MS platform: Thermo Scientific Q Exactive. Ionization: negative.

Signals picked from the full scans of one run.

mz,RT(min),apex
138.067,17.15,6.8e4
111.057,17.15,6.1e4
125.036,17.15,5.8e4
346.260,17.15,5.5e4
165.067,17.15,5.2e4
205.160,17.15,4.5e4
147.067,17.15,4.2e4
330.902,17.15,4.2e4
76.970,17.20,2.3e5
95.010,17.20,7.5e4
140.963,17.23,1.1e5
96.939,17.23,7.2e4
303.233,17.24,8.1e4
155.064,17.24,7.2e4
124.052,17.27,2.8e5
269.212,17.27,1.9e5
135.051,17.27,1.2e5
297.243,17.27,1.2e5
224.166,17.27,1.2e5
271.228,17.27,1.1e5
159.103,17.27,7.7e4
124.040,17.27,7.5e4
213.150,17.27,7.0e4
299.202,17.27,6.6e4
125.055,17.27,6.5e4
99.047,17.27,5.6e4
131.091,17.27,5.4e4
191.113,17.27,5.1e4
158.082,17.27,4.9e4
255.197,17.27,4.3e4
299.259,17.27,4.0e4
201.150,17.27,3.9e4
172.098,17.27,3.8e4
215.051,17.27,3.6e4
173.957,17.31,1.5e5
192.911,17.36,2.0e5
196.905,17.36,6.9e4
272.883,17.37,3.3e5
177.903,17.37,3.4e4
124.052,17.38,2.3e5
116.035,17.38,9.2e4
92.034,17.38,8.8e4
164.072,17.38,7.5e4
144.067,17.38,6.1e4
130.051,17.38,5.8e4
77.015,17.38,4.7e4
173.118,17.38,4.6e4
269.212,17.39,1.2e5
224.166,17.39,7.9e4
271.228,17.39,7.6e4
297.244,17.39,7.0e4
236.953,17.41,2.8e5
196.903,17.41,9.3e4
273.883,17.41,6.4e4
120.038,17.45,6.4e4
140.963,17.46,1.0e5
154.941,17.47,7.6e4
194.820,17.47,3.7e4
232.925,17.48,7.1e4
130.061,17.49,3.1e5
94.030,17.49,2.6e5
123.057,17.49,2.6e5
108.046,17.49,1.3e5
111.057,17.49,1.1e5
135.051,17.49,1.0e5
97.041,17.49,9.8e4
132.057,17.49,9.5e4
99.047,17.49,9.4e4
137.072,17.49,8.4e4
165.078,17.49,8.1e4
138.067,17.49,7.2e4
125.036,17.49,6.7e4
151.051,17.49,6.1e4
346.260,17.49,6.0e4
112.051,17.49,4.9e4
147.067,17.49,4.8e4
163.076,17.49,4.6e4
153.067,17.49,4.2e4
391.021,17.49,3.6e4
95.976,17.51,1.3e5
252.924,17.53,2.2e5
173.957,17.53,1.5e5
390.294,17.55,8.1e4
179.038,17.56,3.6e5
141.071,17.56,9.5e4
312.891,17.56,3.9e4
313.931,17.58,2.7e5
234.914,17.58,1.5e5
237.950,17.58,1.3e5
94.951,17.58,7.3e4
247.990,17.58,3.9e4
188.905,17.58,3.6e4
124.052,17.60,1.6e5
155.063,17.62,1.0e5
278.000,17.65,1.3e5
155.064,17.66,7.6e4
94.951,17.66,6.3e4
95.011,17.66,6.2e4
314.931,17.66,4.8e4
97.001,17.66,4.8e4
